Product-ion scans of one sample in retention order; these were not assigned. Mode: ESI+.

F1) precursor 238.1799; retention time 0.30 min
S [> 25 %]: 238.1778 196.9145 84.0853 84.0788 196.9225 177.9449 196.1104 196.1401 221.1518

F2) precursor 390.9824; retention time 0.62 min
S [> 25 %]: 331.0480 331.0429 149.0237 331.0352 167.0299 279.1623 167.0354 355.0092 | M [5–25 %]: 331.0301

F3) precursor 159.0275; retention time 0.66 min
S [> 25 %]: 159.0276 159.0240 98.9799 98.9729 | M [5–25 %]: 89.0391 54.9935

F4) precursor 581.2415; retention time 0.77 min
S [> 25 %]: 581.2372 581.2440 | M [5–25 %]: 295.0981 295.1078 558.9662 283.1016 253.0921 353.1371 477.2528 487.3963

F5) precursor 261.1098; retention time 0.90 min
S [> 25 %]: 261.1094 | M [5–25 %]: 200.9717 98.9785 113.0604 215.1895 216.0982 216.8861 216.9194 218.9865

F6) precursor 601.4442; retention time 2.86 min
S [> 25 %]: 601.4385 601.4489 | M [5–25 %]: 519.3127

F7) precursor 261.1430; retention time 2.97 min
S [> 25 %]: 59.0657 82.9465 99.0068 114.0784 151.1439 156.9994 157.0330 175.9170 200.9698 201.9765

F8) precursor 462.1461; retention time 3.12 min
S [> 25 %]: 462.1448 445.1222 445.1102 462.1509 445.1043 445.1311 341.0161 429.0859 429.0918 445.1400

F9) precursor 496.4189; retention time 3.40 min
S [> 25 %]: 496.4209 283.1680 104.1051 184.0731 409.1834 479.4033 482.3653

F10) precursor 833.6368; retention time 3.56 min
S [> 25 %]: 833.6418 833.6295 | W [≤ 5 %]: 73.0305 295.0956 709.9301 720.4000 727.8215 729.1257 762.0709 771.6921

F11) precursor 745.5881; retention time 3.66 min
S [> 25 %]: 745.5847 | M [5–25 %]: 480.1960 489.8888 639.9438 657.8708 662.7903 683.4274 683.8560 685.3420 685.4789

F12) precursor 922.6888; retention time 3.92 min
S [> 25 %]: 922.6893 922.6808 922.7022 | M [5–25 %]: 104.1135

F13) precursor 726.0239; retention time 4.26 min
S [> 25 %]: 726.0187 726.0302 | M [5–25 %]: 621.9711 59.0622

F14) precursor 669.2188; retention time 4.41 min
S [> 25 %]: 669.2104 669.2287 669.2178 | M [5–25 %]: 59.0600 59.0665

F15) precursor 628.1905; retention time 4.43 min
S [> 25 %]: 628.1887 371.1065 | M [5–25 %]: 371.0902 371.0956 241.0776 355.0618 611.1660 445.1161 593.1516

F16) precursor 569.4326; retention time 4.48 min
S [> 25 %]: 569.4265 569.4366 | M [5–25 %]: 476.3547 477.3698 552.4478

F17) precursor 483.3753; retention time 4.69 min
S [> 25 %]: 483.3776 483.3714 474.8482 474.8698 474.8606 | M [5–25 %]: 474.8544 466.3765 474.8790 59.0611

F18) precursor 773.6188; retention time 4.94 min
S [> 25 %]: 773.6110 773.6188 | W [≤ 5 %]: 99.1118 204.0111 669.9191 670.7860 688.8254 689.5153 691.0187 693.9894

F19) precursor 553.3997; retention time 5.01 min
S [> 25 %]: 553.3991 553.4058 | W [≤ 5 %]: 59.0645 419.3727 439.2787 447.8426 448.8687 468.9101 491.0846 492.8929

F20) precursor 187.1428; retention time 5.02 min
S [> 25 %]: 187.1412 104.9920 145.0981 169.9676 88.0235 105.0296 155.1037 | M [5–25 %]: 60.0852 81.0668

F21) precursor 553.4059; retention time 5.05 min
S [> 25 %]: 553.4115 553.4015 | W [≤ 5 %]: 59.0633 155.1775 159.1129 184.0671 371.0875 372.0925 388.9395 428.9834

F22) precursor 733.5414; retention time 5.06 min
S [> 25 %]: 733.5308 733.5499 733.5422 | W [≤ 5 %]: 96.9229 301.1381 384.1450 416.2530 462.2784 611.8088 627.7885

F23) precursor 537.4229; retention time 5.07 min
S [> 25 %]: 520.1570 537.4183 281.0535 416.0311 504.1033 504.1286 520.1441 520.1248

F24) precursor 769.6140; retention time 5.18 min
S [> 25 %]: 769.6099 769.6177 769.5981 769.5903 769.5825 769.5746 769.6413 769.6334 | M [5–25 %]: 769.5433 769.6491

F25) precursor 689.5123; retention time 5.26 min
S [> 25 %]: 689.5095 689.5021 | M [5–25 %]: 672.3804 327.2437 343.0335 623.4140 627.4351 628.7948

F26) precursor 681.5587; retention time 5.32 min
S [> 25 %]: 681.4975 681.5602 681.5380 681.5454 681.5750 681.4901 681.5676 681.4753 681.5823 681.4827

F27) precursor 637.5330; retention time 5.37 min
S [> 25 %]: 637.4619 637.4833 637.4691 637.4548 637.4976 637.5047 637.5333 637.5261 | M [5–25 %]: 637.5511 637.9864

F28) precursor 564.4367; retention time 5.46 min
S [> 25 %]: 564.4375 | W [≤ 5 %]: 88.1108 171.1299 504.1031 505.1346 512.4871 512.9702 520.1890 520.8466 520.8789

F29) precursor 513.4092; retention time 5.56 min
S [> 25 %]: 513.4161 513.4065 | M [5–25 %]: 504.8658 221.1392 269.2820 384.2480 393.1506 428.2178 453.1896 455.3428

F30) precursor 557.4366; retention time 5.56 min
S [> 25 %]: 557.4449 557.4382 | M [5–25 %]: 548.8881 89.0645 435.8503 436.7741 452.9130 465.4104 497.2564 540.1643

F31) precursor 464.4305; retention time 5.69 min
S [> 25 %]: 447.4041 464.4273 447.4130 447.3981 464.4334 74.1009 | M [5–25 %]: 447.1262 447.3861 447.0993 447.1172

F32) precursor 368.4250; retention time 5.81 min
S [> 25 %]: 368.4227 368.4281 | W [≤ 5 %]: 88.1123 59.0623

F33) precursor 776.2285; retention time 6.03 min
S [> 25 %]: 776.2288 776.2209 | M [5–25 %]: 371.0988 741.1935 | W [≤ 5 %]: 184.0768

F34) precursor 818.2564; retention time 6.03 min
S [> 25 %]: 818.2653 818.2491 818.2370 818.2774 | M [5–25 %]: 818.2249 818.2936 818.6371 818.6493 818.2047 818.6695

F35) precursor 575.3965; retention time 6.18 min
S [> 25 %]: 575.3977 575.3909 | M [5–25 %]: 59.0570 59.0646 59.0690 | W [≤ 5 %]: 88.1165 469.9236 473.8984 485.2474 485.8701

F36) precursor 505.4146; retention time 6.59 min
S [> 25 %]: 505.4128 447.3830 505.4192 165.0928 59.0636 447.3711 59.0679 165.0873 | M [5–25 %]: 496.8666

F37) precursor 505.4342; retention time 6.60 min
S [> 25 %]: 505.4292 447.3835 505.4387 447.3894 165.0892 447.3745 165.0965 429.3687 447.4014 | M [5–25 %]: 59.0625

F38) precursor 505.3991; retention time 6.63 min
S [> 25 %]: 447.3827 505.3997 505.4061 447.3768 447.3887 447.3678 165.0909 | M [5–25 %]: 429.3710 59.0614

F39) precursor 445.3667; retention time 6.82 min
S [> 25 %]: 445.3705 | M [5–25 %]: 59.0624 428.3847 307.2996 428.3730

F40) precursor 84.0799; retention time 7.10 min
S [> 25 %]: 84.0828 | M [5–25 %]: 84.0763 84.0504 84.0452 84.0582

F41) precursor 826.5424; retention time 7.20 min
S [> 25 %]: 826.5360 826.5522 826.5441 | M [5–25 %]: 764.7935 804.5383 184.0675

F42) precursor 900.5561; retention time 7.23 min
S [> 25 %]: 900.5602 900.5517 883.5330 623.5170 623.4924 623.5065 883.5457 883.5541 | M [5–25 %]: 623.4853 883.5120

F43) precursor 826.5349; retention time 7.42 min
S [> 25 %]: 826.5410 826.5248 826.5329 | M [5–25 %]: 549.4784 549.4718 549.5082 809.5042

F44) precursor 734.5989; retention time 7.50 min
S [> 25 %]: 676.5391 676.5502 676.5685 676.5796 734.5970 676.5244 | M [5–25 %]: 675.5399 676.5098 184.0697

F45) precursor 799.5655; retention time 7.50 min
S [> 25 %]: 799.5728 799.5607 | M [5–25 %]: 184.0735

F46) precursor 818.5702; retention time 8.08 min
S [> 25 %]: 818.5712 818.5793 806.5773 806.5692 | M [5–25 %]: 806.5933 806.5291

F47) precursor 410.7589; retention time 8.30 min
S [> 25 %]: 410.7605 319.1920 319.1971 | M [5–25 %]: 319.1819

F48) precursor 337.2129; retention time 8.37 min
S [> 25 %]: 337.2102 59.0636 | M [5–25 %]: 59.0744 58.8965 | W [≤ 5 %]: 102.0882 232.9390

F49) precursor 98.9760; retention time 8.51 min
S [> 25 %]: 98.9757 98.9785 | M [5–25 %]: 54.9893 58.0729 | W [≤ 5 %]: 80.9828 96.9981 55.0018 56.9681 56.9724

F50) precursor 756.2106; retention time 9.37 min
S [> 25 %]: 184.0715 166.0690

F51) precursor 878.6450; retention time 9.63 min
S [> 25 %]: 820.5850 878.6366 878.6575 878.6492 820.5729 820.6013 820.6093 | M [5–25 %]: 820.5608 820.6174

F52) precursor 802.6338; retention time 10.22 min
S [> 25 %]: 744.5613 744.5767 802.6328 802.6448 744.5844 744.5690 802.6248 744.5999 721.4915 721.4991

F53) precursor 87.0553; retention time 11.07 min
S [> 25 %]: 87.0520 87.0586 87.0546 | M [5–25 %]: 59.0537 | W [≤ 5 %]: 59.0472 70.0303

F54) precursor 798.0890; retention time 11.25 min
S [> 25 %]: 787.5936 787.5857 798.0964 798.0844 787.6174 786.5908 786.6027 787.5698 | M [5–25 %]: 786.5789

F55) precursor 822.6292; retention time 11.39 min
S [> 25 %]: 822.6349 822.6187 | W [≤ 5 %]: 184.0618 681.5630 749.5399 763.5417 786.6072 788.6057

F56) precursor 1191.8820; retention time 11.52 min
S [> 25 %]: 1191.8756 1191.8903 809.5733 | M [5–25 %]: 787.5978 808.5766 808.6088 809.5894 788.5895

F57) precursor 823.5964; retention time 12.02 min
S [> 25 %]: 823.6071 823.5949 823.5868 | M [5–25 %]: 812.6110 812.6311 812.5989

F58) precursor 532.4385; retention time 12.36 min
S [> 25 %]: 515.4156 515.4253 532.4358 515.4028 515.4092 532.4423 | M [5–25 %]: 143.0159 329.2125 329.2176 515.3836

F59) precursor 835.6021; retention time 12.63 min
S [> 25 %]: 835.6075 835.5911 | W [≤ 5 %]: 370.1322 734.5403 739.8380 759.6375 775.5260 776.5336 792.1038 796.6754

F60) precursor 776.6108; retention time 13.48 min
S [> 25 %]: 776.5732 776.6166 776.6087 776.5536 776.6008 776.5851 776.5930 776.5654 776.6323 776.5457

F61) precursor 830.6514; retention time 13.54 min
S [> 25 %]: 830.6607 830.6485 830.6403 | M [5–25 %]: 689.5784 787.0181 171.1128

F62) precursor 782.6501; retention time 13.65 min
S [> 25 %]: 782.6411 782.6530 764.6270 | M [5–25 %]: 764.6426 764.6660

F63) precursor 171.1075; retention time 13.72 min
S [> 25 %]: 171.1038 171.1075 89.0696 89.0762 72.0484 135.1184 | M [5–25 %]: 55.0542 55.0625 87.0319 93.0562

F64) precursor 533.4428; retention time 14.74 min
S [> 25 %]: 516.4291 533.4431 516.4003 516.4131 516.4196 533.4365 516.3939 | M [5–25 %]: 330.2178 516.0953 143.0174

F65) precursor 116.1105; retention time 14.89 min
S [> 25 %]: 74.0981 | W [≤ 5 %]: 72.0846

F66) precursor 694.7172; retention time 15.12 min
S [> 25 %]: 694.7076 694.7225 | M [5–25 %]: 59.0643

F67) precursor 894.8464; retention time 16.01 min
S [> 25 %]: 894.8335 894.8461 894.8546 | M [5–25 %]: 892.0588

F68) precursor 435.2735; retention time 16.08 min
S [> 25 %]: 435.2676 435.2736 | M [5–25 %]: 59.0632 179.0258 179.0372 377.1397

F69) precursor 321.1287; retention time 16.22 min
S [> 25 %]: 321.1276 321.1327 | M [5–25 %]: 262.9867 | W [≤ 5 %]: 59.0600

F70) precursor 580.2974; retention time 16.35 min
S [> 25 %]: 580.2906 301.1405 302.1368 580.2974 301.1454 302.1417 302.1466 302.1515 | M [5–25 %]: 301.1307

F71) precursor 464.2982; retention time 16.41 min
S [> 25 %]: 464.2948 447.1127 447.1216 464.3040 447.1067 447.1276 431.0872 74.0970

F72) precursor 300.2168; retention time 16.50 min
S [> 25 %]: 283.1731 283.1636 | M [5–25 %]: 89.0659 133.0901 177.1091 286.2007

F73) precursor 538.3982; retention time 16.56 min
S [> 25 %]: 538.3982 538.3916 | M [5–25 %]: 521.1371 505.1157 281.0533 283.0561 417.0201 505.0903

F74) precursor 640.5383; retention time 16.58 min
S [> 25 %]: 640.5375 | M [5–25 %]: 623.4988

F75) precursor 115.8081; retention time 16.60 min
S [> 25 %]: 74.0993 | M [5–25 %]: 72.0821

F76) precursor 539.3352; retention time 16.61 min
S [> 25 %]: 539.1622 539.1721 539.3984 539.1556 539.1819 539.4083 539.3492 539.3558 539.3885 539.3427

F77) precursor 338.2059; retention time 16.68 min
S [> 25 %]: 59.0633 | M [5–25 %]: 59.0763 60.0665 60.0621

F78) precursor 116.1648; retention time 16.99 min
S [> 25 %]: 74.0993 | W [≤ 5 %]: 72.0846

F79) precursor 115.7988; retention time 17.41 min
S [> 25 %]: 74.0981 | W [≤ 5 %]: 72.0833

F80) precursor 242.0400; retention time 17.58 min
S [> 25 %]: 242.0417 182.0219 182.0276 242.0373 182.0314 | M [5–25 %]: 140.9936 181.9743 181.9819 181.0282 183.9906

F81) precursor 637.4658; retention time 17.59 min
S [> 25 %]: 637.4720 637.3115 637.2901 637.4577 637.2830 637.3043 637.4898 637.5148 637.2972 637.3221

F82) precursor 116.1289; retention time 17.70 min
S [> 25 %]: 74.0980 | W [≤ 5 %]: 72.0832

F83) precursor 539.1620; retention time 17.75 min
S [> 25 %]: 539.1558 539.1689 | M [5–25 %]: 282.0394 495.2852 522.1342

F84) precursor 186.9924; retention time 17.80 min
S [> 25 %]: 186.9940 169.9636 104.9874 104.9917 88.0193 127.9600 | M [5–25 %]: 105.0265 83.0864 127.9504 145.0909

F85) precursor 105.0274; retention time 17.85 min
S [> 25 %]: 105.0279 79.0565 105.0236 | M [5–25 %]: 51.0263 51.0364 77.0394 88.1081

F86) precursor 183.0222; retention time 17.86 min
S [> 25 %]: 141.9947 141.9981 183.0235 124.9680 165.9916 165.9971 | M [5–25 %]: 165.9625 141.9628

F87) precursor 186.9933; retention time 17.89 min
S [> 25 %]: 186.9964 104.9891 186.9906 104.9934 105.0296 104.9963 105.0325 169.9658 | M [5–25 %]: 88.0248

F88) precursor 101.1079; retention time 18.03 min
S [> 25 %]: 101.1066 59.0666 | W [≤ 5 %]: 56.0483 57.0449 58.9971 59.0503 59.0709 60.0468 73.0329 83.0505

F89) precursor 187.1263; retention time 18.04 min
S [> 25 %]: 187.1254 | M [5–25 %]: 88.0220 145.0961 83.0865 104.9890 59.0611 60.0523 105.0295 127.0777

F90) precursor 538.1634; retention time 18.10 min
S [> 25 %]: 538.1708 538.1609 521.1262 | M [5–25 %]: 283.0508 521.1327 281.0410 505.0860 505.1178 521.1166 223.0587

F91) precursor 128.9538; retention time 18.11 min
S [> 25 %]: 128.9545 | M [5–25 %]: 87.0531 87.0583 59.0514 84.0838 | W [≤ 5 %]: 55.0595 58.0686 61.9725 73.0643 84.9618

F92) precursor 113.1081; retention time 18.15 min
S [> 25 %]: 113.1052 113.1082 | W [≤ 5 %]: 56.0535 67.0544 69.0310 69.0357 71.0624 83.9619 95.0512

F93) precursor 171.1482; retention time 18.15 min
S [> 25 %]: 171.1500 171.1444 | M [5–25 %]: 72.0461 89.0709 89.0749 | W [≤ 5 %]: 55.0531 59.0665 92.0490 92.0598 93.0535

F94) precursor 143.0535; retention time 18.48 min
S [> 25 %]: 101.1068 143.0529 83.0018 82.9966 84.0801 101.1040 101.1097 101.1125 97.1012 101.0060

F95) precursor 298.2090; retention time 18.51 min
S [> 25 %]: 266.2503 256.9589 192.1785 248.2397 256.1216 266.2642 | M [5–25 %]: 266.9839 275.0432 280.2342 280.2721

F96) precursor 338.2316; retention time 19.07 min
S [> 25 %]: 338.2328 59.0666 59.0590 338.2276 | M [5–25 %]: 59.0731 60.0655 101.0598 187.0929 234.8878 265.2512

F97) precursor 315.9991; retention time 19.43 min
S [> 25 %]: 299.2924 256.9616 256.9662 256.9707 256.9752 299.2851 299.3022 316.0013 315.9963 | M [5–25 %]: 267.2592

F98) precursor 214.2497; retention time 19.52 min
S [> 25 %]: 155.0805 197.1281 127.0841 214.2511 197.1221

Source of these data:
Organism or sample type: Homo sapiens
Preparation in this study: Plasma lipid extraction; UPLC (ACQUITY H-Class) coupled to TripleTOF 5600 mass spectrometer.
Clinical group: healthy control
Material: plasma
Title: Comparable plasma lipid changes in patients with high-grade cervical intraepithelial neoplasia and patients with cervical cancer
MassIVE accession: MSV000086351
